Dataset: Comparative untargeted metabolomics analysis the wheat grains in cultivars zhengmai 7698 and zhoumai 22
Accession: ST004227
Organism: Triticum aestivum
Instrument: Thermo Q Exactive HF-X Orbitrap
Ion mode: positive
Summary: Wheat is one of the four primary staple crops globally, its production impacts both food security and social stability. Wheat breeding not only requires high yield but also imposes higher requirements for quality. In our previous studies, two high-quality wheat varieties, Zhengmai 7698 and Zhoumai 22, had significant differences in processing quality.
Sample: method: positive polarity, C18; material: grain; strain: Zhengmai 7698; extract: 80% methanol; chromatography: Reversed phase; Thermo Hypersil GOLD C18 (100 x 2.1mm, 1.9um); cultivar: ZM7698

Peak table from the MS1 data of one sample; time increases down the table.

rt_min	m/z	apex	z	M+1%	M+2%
1.43	934.2959	4.1e6	-	-	-
1.43	215.1391	3.8e6	-	-	-
1.43	294.1183	3.8e6	-	-	-
1.43	346.2337	3.5e6	-	-	-
1.43	344.0909	3.4e6	-	-	-
1.43	158.1176	3.3e6	-	-	-
1.43	695.1786	3.3e6	-	-	-
1.44	140.0468	1.3e7	-	-	-
1.44	256.1293	4.5e6	-	-	-
1.45	649.1941	2.0e7	1	27	8
1.45	374.1081	1.0e7	-	-	-
1.45	188.0919	8.1e6	-	-	-
1.45	137.0458	7.0e6	-	-	-
1.45	674.2502	5.7e6	1	30	-
1.45	262.1286	5.4e6	-	-	-
1.45	290.1346	5.4e6	-	-	-
1.46	251.0697	1.6e7	1	27	-
1.46	118.0805	1.4e7	-	-	-
1.46	684.2555	8.8e6	-	-	-
1.46	851.2637	7.0e6	1	34	-
1.46	1062.2563	6.5e6	-	-	-
1.46	744.2918	6.1e6	-	-	-
1.46	361.1534	5.6e6	-	-	-
1.46	1028.3187	5.1e6	-	-	-
1.46	280.1390	4.7e6	-	-	-
1.46	857.2605	4.1e6	-	-	-
1.46	442.1916	3.9e6	-	-	-
1.46	322.1066	3.9e6	-	-	-
1.46	786.2189	3.4e6	-	-	-
1.46	784.7223	3.4e6	2	150	-
1.46	704.6926	3.3e6	-	-	-
1.47	277.2122	2.0e7	1	15	-
1.47	129.0182	5.6e6	-	-	-
1.47	784.3074	5.1e6	-	-	-
1.47	153.0407	4.5e6	-	-	-
1.47	720.1402	3.8e6	1	54	-
1.48	900.2037	6.4e6	1	54	-
1.48	143.0340	5.8e6	-	-	-
1.48	139.0025	5.1e6	-	-	-
1.48	294.0032	5.0e6	-	-	-
1.48	866.2646	3.7e6	-	-	-
1.49	146.1175	8.8e6	-	-	-
1.49	738.1509	3.9e6	1	69	-
1.49	118.1034	3.6e6	-	-	-
1.50	622.1679	6.0e6	2	48	-
1.50	1031.3282	4.4e6	1	45	-
1.50	1063.2605	3.6e6	-	-	-
1.51	776.2341	1.2e7	2	63	-
1.51	605.1762	9.4e6	2	46	-
1.51	452.1097	9.1e6	1	43	-
1.51	533.1552	7.3e6	2	42	-
1.51	623.1682	4.7e6	2	55	-
1.51	1028.8196	4.2e6	-	-	-
1.51	785.7200	3.9e6	1	43	-
1.51	947.2917	3.3e6	-	-	-
1.52	614.1827	1.3e7	2	52	-
1.52	690.2143	1.3e7	1	31	-
1.52	784.2204	5.7e6	-	-	-
1.53	695.2080	1.2e7	2	46	-
1.53	451.1094	1.0e7	2	39	-
1.53	532.1359	7.6e6	2	44	-
1.53	533.1358	5.7e6	2	53	-
1.53	703.1939	4.9e6	2	67	-
1.53	516.1612	4.6e6	2	59	-
1.53	367.0816	4.0e6	-	-	-
1.53	371.0834	3.6e6	-	-	-
1.53	534.1351	3.4e6	-	-	-
1.54	362.0967	2.4e7	2	26	-
1.54	427.0759	8.8e6	-	-	-
1.54	435.1345	5.9e6	2	49	-
1.54	370.0831	5.0e6	-	-	-
1.54	452.6107	4.4e6	2	88	-
1.55	686.2498	1.9e7	1	32	10
1.55	524.1963	1.6e7	1	29	-
1.55	397.0404	6.7e6	-	-	-
1.55	354.1079	3.4e6	2	42	-
1.56	165.0547	2.3e7	1	10	-
1.56	118.0811	8.5e6	-	-	-
1.56	147.0440	7.8e6	-	-	-
1.56	264.0766	4.5e6	-	-	-
1.56	445.0485	3.9e6	-	-	-
1.57	150.0583	1.6e7	-	-	-
1.57	119.0493	9.3e6	-	-	-
1.57	277.0011	4.9e6	-	-	-
1.57	306.0033	4.5e6	-	-	-
1.57	411.0982	4.5e6	-	-	-
1.58	133.0318	5.1e6	-	-	-
1.58	233.0641	3.5e6	-	-	-
1.59	353.0916	8.3e6	2	30	-
1.59	191.0389	6.9e6	2	17	-
1.59	200.0442	6.6e6	-	-	-
1.62	118.0807	5.4e6	-	-	-
1.66	258.0497	4.6e6	-	-	-
1.68	157.0108	1.1e7	-	-	-
1.69	218.9814	4.6e6	-	-	-
1.69	233.9458	4.4e6	-	-	-
1.69	234.9538	3.7e6	-	-	-
1.71	305.0843	9.0e6	1	11	-
1.73	558.0875	1.6e7	1	40	10
1.73	281.0517	5.9e6	-	-	-
